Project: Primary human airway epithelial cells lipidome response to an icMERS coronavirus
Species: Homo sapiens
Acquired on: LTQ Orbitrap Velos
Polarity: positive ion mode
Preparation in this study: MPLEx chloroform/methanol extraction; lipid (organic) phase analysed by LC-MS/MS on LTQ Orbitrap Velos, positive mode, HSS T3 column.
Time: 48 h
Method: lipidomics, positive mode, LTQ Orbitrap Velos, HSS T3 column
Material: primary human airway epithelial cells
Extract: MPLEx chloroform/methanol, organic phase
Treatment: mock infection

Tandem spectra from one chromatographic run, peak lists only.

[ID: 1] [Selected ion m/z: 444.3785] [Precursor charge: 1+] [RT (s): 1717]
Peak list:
(177.053,5)
(205.259,6)
(270.279,4)
(281.261,7)
(282.288,6)
(283.289,4)
(302.363,5)
(304.186,4)
(307.326,4)
(311.321,30)
(312.138,7)
(318.288,17)
(325.371,35)
(326.926,6)
(329.242,5)
(337.374,5)
(356.230,5)
(359.074,34)
(359.997,14)
(367.022,5)
(370.116,6)
(381.058,13)
(382.235,4)
(384.239,21)
(384.988,16)
(386.150,19)
(387.282,9)
(388.423,14)
(402.037,5)
(403.243,13)
(408.108,12)
(409.263,18)
(426.465,99)
(427.314,100)
(428.206,4)
(429.222,8)

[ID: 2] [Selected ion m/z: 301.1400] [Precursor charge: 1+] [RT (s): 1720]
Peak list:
(85.106,6)
(113.079,7)
(116.943,8)
(123.040,9)
(129.119,16)
(135.087,19)
(149.148,23)
(162.129,5)
(179.121,11)
(181.126,6)
(189.178,19)
(191.106,6)
(192.243,5)
(200.177,9)
(204.224,10)
(205.157,7)
(209.209,7)
(211.248,7)
(216.081,7)
(217.192,25)
(219.221,7)
(228.144,11)
(231.117,5)
(240.305,30)
(241.234,14)
(243.213,26)
(245.175,46)
(255.321,22)
(257.182,35)
(259.159,15)
(260.112,6)
(265.322,9)
(269.289,6)
(273.287,17)
(283.292,100)
(284.345,38)

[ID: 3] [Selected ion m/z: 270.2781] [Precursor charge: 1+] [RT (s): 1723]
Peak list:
(85.058,4)
(110.090,11)
(154.178,3)
(166.212,4)
(169.204,5)
(177.182,5)
(181.160,5)
(184.965,11)
(195.065,6)
(196.230,6)
(207.102,32)
(210.167,28)
(212.227,13)
(224.193,5)
(226.224,6)
(228.202,100)
(238.102,8)
(252.283,87)
(253.241,65)

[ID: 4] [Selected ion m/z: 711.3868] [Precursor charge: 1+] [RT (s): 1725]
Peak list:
(441.400,4)
(485.731,4)
(491.551,3)
(507.501,3)
(523.408,4)
(525.236,4)
(562.475,5)
(582.607,4)
(591.496,12)
(594.550,11)
(595.587,24)
(596.550,6)
(608.983,6)
(612.933,4)
(613.747,6)
(626.213,14)
(627.172,5)
(635.368,4)
(637.564,7)
(648.833,5)
(651.488,4)
(653.368,100)
(654.305,6)
(658.367,4)
(663.537,5)
(667.301,4)
(668.642,5)
(672.889,4)
(681.128,3)
(684.305,4)
(692.669,12)
(693.538,14)
(694.406,24)
(703.275,4)

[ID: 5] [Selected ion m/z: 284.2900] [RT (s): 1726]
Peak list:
(110.026,4)
(123.069,5)
(126.085,5)
(139.105,4)
(158.191,4)
(166.138,23)
(167.969,7)
(169.114,4)
(170.123,6)
(172.196,4)
(181.218,5)
(190.099,4)
(199.105,5)
(200.114,5)
(202.154,15)
(202.903,10)
(206.180,6)
(214.123,6)
(220.197,4)
(221.214,6)
(223.179,5)
(224.109,41)
(225.103,12)
(226.142,20)
(227.088,14)
(228.180,7)
(237.263,4)
(238.219,6)
(241.252,5)
(242.271,24)
(243.124,7)
(252.162,8)
(253.123,5)
(265.271,4)
(266.268,100)
(268.193,6)

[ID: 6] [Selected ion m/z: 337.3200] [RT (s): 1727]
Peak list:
(165.110,3)
(263.255,3)
(295.313,3)
(301.355,11)
(309.336,3)
(319.365,100)
(320.351,8)

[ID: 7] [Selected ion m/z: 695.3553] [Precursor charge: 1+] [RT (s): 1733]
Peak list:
(184.014,8)
(269.277,8)
(311.382,5)
(367.131,5)
(437.297,5)
(477.414,6)
(527.223,5)
(529.880,7)
(537.893,7)
(547.539,16)
(549.252,10)
(552.841,6)
(579.385,16)
(580.654,5)
(593.585,24)
(594.525,100)
(595.585,66)
(596.516,13)
(597.603,37)
(610.239,17)
(611.366,13)
(613.490,5)
(621.664,6)
(634.916,12)
(635.594,16)
(636.684,18)
(637.484,38)
(639.600,18)
(649.521,6)
(651.497,5)
(659.836,9)
(660.593,6)
(663.490,5)
(665.442,7)
(677.327,70)
(678.518,21)

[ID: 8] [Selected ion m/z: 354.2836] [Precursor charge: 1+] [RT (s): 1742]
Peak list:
(103.062,100)
(175.107,69)
(336.396,34)
(337.274,35)

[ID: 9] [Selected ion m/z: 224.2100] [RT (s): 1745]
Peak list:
(98.122,3)
(110.114,25)
(113.072,5)
(124.076,77)
(125.052,9)
(127.132,9)
(138.089,76)
(141.157,8)
(152.127,100)
(153.124,4)
(164.142,10)
(166.110,6)
(167.107,29)
(178.156,3)
(181.199,7)
(182.140,8)
(206.153,10)
(207.194,13)

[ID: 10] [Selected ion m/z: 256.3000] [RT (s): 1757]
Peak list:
(125.122,4)
(155.118,3)
(157.193,5)
(165.184,4)
(196.122,8)
(203.220,40)
(214.230,3)
(221.213,100)
(238.249,25)
(239.232,95)

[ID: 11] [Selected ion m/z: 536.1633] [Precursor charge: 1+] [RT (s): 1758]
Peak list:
(149.044,48)
(167.055,19)
(221.084,10)
(223.063,9)
(225.042,4)
(239.094,7)
(281.050,53)
(299.061,100)
(341.016,7)
(344.975,22)
(359.027,15)
(415.035,39)

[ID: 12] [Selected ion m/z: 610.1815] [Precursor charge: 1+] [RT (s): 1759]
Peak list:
(149.044,15)
(167.055,6)
(221.084,25)
(239.094,15)
(281.050,12)
(285.009,29)
(299.061,23)
(344.976,5)
(355.069,100)
(400.983,9)
(415.035,10)
(418.993,8)

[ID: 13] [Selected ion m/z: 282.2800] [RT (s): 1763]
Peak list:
(97.104,4)
(110.129,3)
(124.111,3)
(125.089,3)
(128.109,6)
(135.071,5)
(165.142,8)
(170.171,5)
(194.142,5)
(195.177,5)
(198.201,10)
(199.243,4)
(207.185,7)
(210.259,11)
(212.247,7)
(213.241,6)
(221.180,4)
(222.153,17)
(223.016,3)
(225.245,11)
(226.220,5)
(238.276,32)
(240.205,11)
(246.284,4)
(247.255,62)
(264.174,46)
(265.334,100)
(266.307,4)

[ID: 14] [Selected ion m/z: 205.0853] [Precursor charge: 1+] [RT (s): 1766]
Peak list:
(95.079,22)
(104.132,12)
(121.073,17)
(135.033,12)
(145.033,10)
(146.120,18)
(146.915,12)
(149.131,100)
(163.060,36)
(163.988,15)
(177.083,8)
(187.108,76)
(188.172,19)

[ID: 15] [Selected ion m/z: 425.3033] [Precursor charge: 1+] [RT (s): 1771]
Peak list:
(95.085,7)
(109.101,7)
(113.072,3)
(120.915,4)
(121.101,6)
(123.116,5)
(128.954,5)
(135.080,7)
(137.133,6)
(139.073,5)
(140.143,11)
(149.059,14)
(164.920,6)
(167.073,4)
(197.116,4)
(211.111,81)
(212.194,4)
(217.156,4)
(259.169,19)
(267.174,57)
(270.239,3)
(284.154,5)
(285.184,7)
(307.966,4)
(310.904,4)
(313.180,8)
(321.219,26)
(323.236,33)
(341.247,18)
(369.239,29)
(381.312,15)
(407.292,6)
(407.355,5)
(425.301,100)

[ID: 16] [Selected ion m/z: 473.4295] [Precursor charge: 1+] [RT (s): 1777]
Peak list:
(107.094,5)
(173.104,5)
(181.089,5)
(226.129,5)
(227.257,6)
(228.130,14)
(237.160,5)
(244.217,21)
(247.155,4)
(267.224,4)
(286.272,10)
(315.271,7)
(329.096,6)
(343.162,4)
(345.266,4)
(347.337,5)
(359.124,6)
(371.095,7)
(388.191,18)
(389.084,10)
(399.268,5)
(413.259,10)
(414.305,6)
(415.418,14)
(417.296,25)
(428.524,5)
(429.389,7)
(430.232,6)
(431.227,8)
(432.226,5)
(437.343,9)
(441.289,6)
(445.338,4)
(455.474,100)
(456.375,37)
(465.139,11)

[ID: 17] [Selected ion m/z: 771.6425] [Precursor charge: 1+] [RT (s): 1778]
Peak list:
(183.961,17)
(244.089,15)
(362.448,13)
(385.315,18)
(386.261,19)
(406.265,13)
(415.351,14)
(490.239,20)
(497.250,22)
(525.599,16)
(627.354,12)
(629.474,17)
(630.645,30)
(644.461,15)
(650.328,20)
(651.465,17)
(657.636,32)
(659.795,17)
(665.643,13)
(673.861,18)
(681.418,22)
(683.428,12)
(686.336,89)
(687.404,13)
(690.033,12)
(697.698,14)
(711.521,49)
(712.410,51)
(713.664,49)
(725.530,30)
(728.048,27)
(734.426,15)
(751.789,16)
(753.484,93)
(754.495,100)
(755.177,13)

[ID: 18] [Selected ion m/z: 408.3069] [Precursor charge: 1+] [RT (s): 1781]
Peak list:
(220.186,27)
(221.178,100)
(222.091,21)
(249.215,32)
(250.204,87)
(251.072,6)
(266.196,66)
(294.211,19)
(295.301,4)
(334.303,11)
(348.329,4)
(350.210,3)
(362.368,85)
(389.408,7)
(390.371,28)
(391.276,12)

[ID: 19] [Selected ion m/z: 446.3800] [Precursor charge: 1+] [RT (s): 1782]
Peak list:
(107.102,4)
(224.098,6)
(245.267,13)
(258.288,5)
(267.171,5)
(273.279,6)
(284.270,5)
(287.303,4)
(304.089,5)
(307.009,5)
(308.225,10)
(317.249,6)
(320.378,9)
(328.308,7)
(334.260,4)
(342.134,8)
(345.275,6)
(354.238,5)
(360.940,19)
(362.085,5)
(368.000,4)
(369.328,6)
(371.320,6)
(373.348,7)
(383.044,8)
(384.274,5)
(386.222,11)
(388.111,7)
(404.075,6)
(405.190,5)
(411.374,15)
(414.349,6)
(428.355,71)
(429.267,85)
(430.148,100)
(431.140,8)

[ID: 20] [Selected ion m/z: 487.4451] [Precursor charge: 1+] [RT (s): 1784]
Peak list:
(173.185,5)
(191.158,9)
(217.255,5)
(233.055,6)
(244.296,9)
(291.217,6)
(297.225,4)
(300.302,5)
(329.112,5)
(341.244,9)
(345.207,5)
(347.141,11)
(361.209,16)
(362.092,5)
(367.135,19)
(383.190,6)
(397.652,7)
(401.730,8)
(402.423,29)
(403.369,20)
(409.299,4)
(413.393,7)
(423.861,5)
(427.268,25)
(428.461,12)
(429.410,33)
(431.409,20)
(440.682,7)
(442.321,6)
(443.991,8)
(445.288,15)
(446.143,7)
(451.383,9)
(469.328,100)
(470.389,48)
(471.347,8)

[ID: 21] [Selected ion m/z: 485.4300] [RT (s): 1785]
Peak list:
(100.112,69)
(163.215,10)
(173.223,12)
(181.215,8)
(198.225,21)
(209.176,9)
(224.224,7)
(228.268,26)
(244.225,42)
(283.344,15)
(297.268,11)
(298.232,83)
(325.266,6)
(327.386,11)
(339.957,10)
(359.321,14)
(367.285,13)
(369.099,7)
(371.440,8)
(383.468,12)
(387.140,8)
(400.257,13)
(401.300,23)
(411.346,8)
(422.292,9)
(425.246,31)
(426.327,14)
(427.265,22)
(429.391,16)
(439.491,10)
(443.405,13)
(449.535,11)
(457.347,7)
(467.371,100)
(468.420,60)
(476.837,7)

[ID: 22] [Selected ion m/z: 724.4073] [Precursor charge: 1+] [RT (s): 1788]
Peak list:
(299.766,8)
(364.444,9)
(424.515,9)
(451.202,11)
(524.250,8)
(537.067,8)
(542.464,8)
(562.299,9)
(565.688,9)
(580.583,8)
(581.466,7)
(599.563,15)
(600.773,22)
(603.377,15)
(608.147,8)
(615.817,9)
(625.735,50)
(626.725,32)
(637.437,25)
(638.502,19)
(639.507,44)
(640.393,9)
(643.613,7)
(661.655,14)
(663.791,11)
(664.517,21)
(665.644,17)
(666.724,30)
(679.754,8)
(680.678,13)
(681.710,20)
(688.725,13)
(689.805,17)
(705.847,51)
(706.672,100)
(707.658,46)

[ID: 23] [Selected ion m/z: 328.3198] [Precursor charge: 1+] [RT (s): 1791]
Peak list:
(95.085,4)
(97.101,7)
(156.174,10)
(212.237,9)
(282.315,13)
(298.309,7)
(300.325,8)
(310.310,100)
(311.294,29)
(328.323,98)

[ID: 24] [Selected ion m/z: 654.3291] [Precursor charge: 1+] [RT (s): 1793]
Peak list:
(311.303,7)
(355.058,4)
(398.310,3)
(515.289,3)
(569.199,19)
(570.106,6)
(582.589,5)
(591.518,6)
(592.467,4)
(594.065,15)
(595.342,4)
(596.504,14)
(597.377,6)
(598.300,14)
(601.337,4)
(609.334,5)
(610.463,5)
(611.354,3)
(619.563,3)
(636.681,28)
(637.449,100)
(646.248,3)

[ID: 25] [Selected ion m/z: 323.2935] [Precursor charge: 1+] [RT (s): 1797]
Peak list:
(95.085,68)
(97.101,33)
(109.065,13)
(109.101,100)
(111.117,31)
(113.059,72)
(121.101,13)
(123.080,29)
(123.116,94)
(127.075,27)
(137.096,27)
(137.132,82)
(141.091,26)
(151.111,27)
(151.148,68)
(155.106,40)
(165.127,24)
(165.163,34)
(169.122,18)
(179.143,28)
(179.179,25)
(183.137,27)
(193.158,17)
(193.194,20)
(197.153,21)
(203.179,12)
(207.174,14)
(207.210,12)
(211.169,12)
(221.189,18)
(239.200,13)
(249.220,12)
(277.288,31)
(287.273,19)
(305.283,52)
(323.292,76)

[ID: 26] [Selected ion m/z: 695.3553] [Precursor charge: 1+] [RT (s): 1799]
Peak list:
(312.378,12)
(374.101,13)
(383.133,14)
(385.701,11)
(413.143,10)
(437.268,15)
(467.385,12)
(468.556,12)
(484.091,16)
(535.408,12)
(555.091,11)
(557.356,12)
(563.954,10)
(567.235,40)
(580.736,22)
(581.341,10)
(591.039,17)
(596.542,21)
(597.638,48)
(606.221,10)
(610.443,36)
(611.131,31)
(613.327,15)
(618.893,16)
(621.306,14)
(635.214,100)
(635.985,19)
(637.446,35)
(639.564,65)
(651.113,14)
(652.959,16)
(660.601,40)
(663.969,30)
(676.850,65)
(677.756,83)
(678.543,11)

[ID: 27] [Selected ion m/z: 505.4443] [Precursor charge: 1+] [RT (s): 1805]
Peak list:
(239.190,3)
(281.161,26)
(351.324,4)
(393.341,100)
(487.417,7)
(488.351,10)

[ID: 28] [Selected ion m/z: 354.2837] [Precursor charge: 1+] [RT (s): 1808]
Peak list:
(103.067,100)
(175.099,71)
(294.319,7)
(309.360,8)
(318.309,5)
(336.391,59)
(337.297,41)

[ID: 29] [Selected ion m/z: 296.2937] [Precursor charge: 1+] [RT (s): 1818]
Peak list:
(83.100,5)
(85.100,5)
(95.018,7)
(109.133,15)
(114.090,14)
(122.084,4)
(124.168,7)
(128.119,8)
(139.128,4)
(142.101,32)
(144.191,6)
(152.135,5)
(156.154,31)
(190.147,4)
(196.167,16)
(198.179,35)
(206.959,4)
(213.218,24)
(214.171,5)
(221.224,13)
(226.226,41)
(236.164,36)
(237.076,18)
(238.206,17)
(239.240,49)
(247.204,28)
(250.150,7)
(252.177,8)
(252.876,5)
(260.269,14)
(265.299,56)
(278.235,100)
(279.233,41)
(287.234,4)
(296.290,75)

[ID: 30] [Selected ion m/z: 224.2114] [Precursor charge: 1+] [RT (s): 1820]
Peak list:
(110.111,25)
(124.113,88)
(125.126,9)
(138.033,61)
(141.181,4)
(152.137,100)
(164.103,14)
(166.083,6)
(167.137,26)
(181.168,10)
(182.083,11)
(206.061,21)
(207.178,7)

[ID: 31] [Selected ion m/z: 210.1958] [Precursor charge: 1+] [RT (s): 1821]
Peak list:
(138.087,37)
(139.115,100)
(139.939,3)
(151.132,10)
(153.128,12)
(154.106,25)
(169.041,5)
(175.215,6)
(193.158,42)
(194.224,7)

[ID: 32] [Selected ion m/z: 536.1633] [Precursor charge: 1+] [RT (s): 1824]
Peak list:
(149.045,49)
(167.055,19)
(221.084,10)
(223.063,9)
(225.043,4)
(239.095,7)
(281.050,55)
(299.061,100)
(341.016,7)
(344.976,21)
(359.027,15)
(415.035,44)

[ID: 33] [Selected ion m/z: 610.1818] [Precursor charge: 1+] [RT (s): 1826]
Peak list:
(149.044,16)
(167.055,6)
(221.084,25)
(239.094,17)
(281.050,11)
(285.009,30)
(299.061,20)
(306.180,5)
(307.188,6)
(344.976,6)
(355.069,100)
(400.984,10)
(415.035,10)
(418.994,9)
(526.360,5)

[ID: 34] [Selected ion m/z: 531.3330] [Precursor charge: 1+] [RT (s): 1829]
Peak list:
(339.276,3)
(371.232,5)
(441.343,4)
(446.096,6)
(457.359,5)
(471.263,12)
(473.315,8)
(475.316,100)
(486.467,3)
(495.328,5)
(512.803,6)
(513.538,22)
(514.456,6)
(522.523,4)

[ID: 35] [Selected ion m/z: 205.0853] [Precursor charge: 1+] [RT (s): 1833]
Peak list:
(97.108,4)
(104.110,16)
(111.078,6)
(119.146,4)
(135.130,27)
(145.031,5)
(149.000,100)
(159.159,4)
(161.157,10)
(163.147,24)
(163.886,14)
(177.196,12)
(178.213,4)
(187.078,37)
(188.173,19)

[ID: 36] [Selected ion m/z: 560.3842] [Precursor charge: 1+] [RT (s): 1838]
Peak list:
(171.932,6)
(174.110,6)
(291.252,7)
(296.216,6)
(323.110,6)
(357.231,8)
(366.285,7)
(398.222,6)
(402.462,5)
(413.188,5)
(421.486,5)
(423.473,8)
(445.393,11)
(458.201,14)
(471.303,5)
(473.373,29)
(475.142,36)
(475.942,11)
(496.997,7)
(498.273,14)
(500.324,37)
(501.257,10)
(502.452,6)
(503.280,13)
(504.444,7)
(505.480,5)
(517.309,18)
(518.217,8)
(523.155,6)
(524.428,16)
(525.465,25)
(526.582,5)
(541.499,19)
(542.609,100)
(543.490,52)
(544.568,12)

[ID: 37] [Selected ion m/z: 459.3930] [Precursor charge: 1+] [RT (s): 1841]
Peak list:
(207.170,4)
(211.199,6)
(221.230,4)
(233.177,4)
(301.311,6)
(308.980,6)
(319.217,4)
(331.313,6)
(332.182,16)
(333.263,25)
(337.251,4)
(338.995,9)
(343.264,6)
(344.293,4)
(353.239,5)
(358.411,6)
(359.353,4)
(374.129,10)
(375.195,21)
(385.373,5)
(387.384,7)
(399.103,23)
(400.308,13)
(401.374,6)
(402.228,4)
(403.271,100)
(404.068,4)
(415.046,12)
(417.369,10)
(423.378,11)
(427.344,7)
(438.283,4)
(440.763,9)
(441.411,96)
(442.314,67)
(450.855,10)

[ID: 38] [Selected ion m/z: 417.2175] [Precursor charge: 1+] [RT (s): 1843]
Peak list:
(297.262,4)
(305.186,5)
(319.065,4)
(357.164,5)
(361.187,100)
(362.186,5)
(363.315,9)
(371.354,3)
(375.287,12)
(399.237,28)
(400.284,5)

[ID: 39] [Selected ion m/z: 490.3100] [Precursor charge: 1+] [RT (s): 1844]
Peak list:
(123.116,33)
(128.953,51)
(164.920,100)
(212.882,37)
(245.041,32)
(327.080,32)
(371.161,73)
(419.501,28)
(448.746,36)

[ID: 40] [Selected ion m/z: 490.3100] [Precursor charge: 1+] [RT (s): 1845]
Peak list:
(195.089,6)
(282.134,5)
(329.110,9)
(355.374,4)
(359.112,4)
(364.266,9)
(366.329,5)
(368.279,5)
(371.306,15)
(373.037,5)
(391.289,6)
(401.153,7)
(402.123,10)
(403.276,5)
(405.038,19)
(405.947,4)
(408.159,6)
(415.281,4)
(427.182,10)
(430.182,20)
(432.446,16)
(433.254,6)
(434.688,6)
(446.437,11)
(447.039,8)
(447.885,6)
(448.744,5)
(452.513,4)
(454.509,10)
(455.362,28)
(458.405,8)
(471.554,25)
(472.418,83)
(473.306,100)
(474.306,6)
(481.667,13)
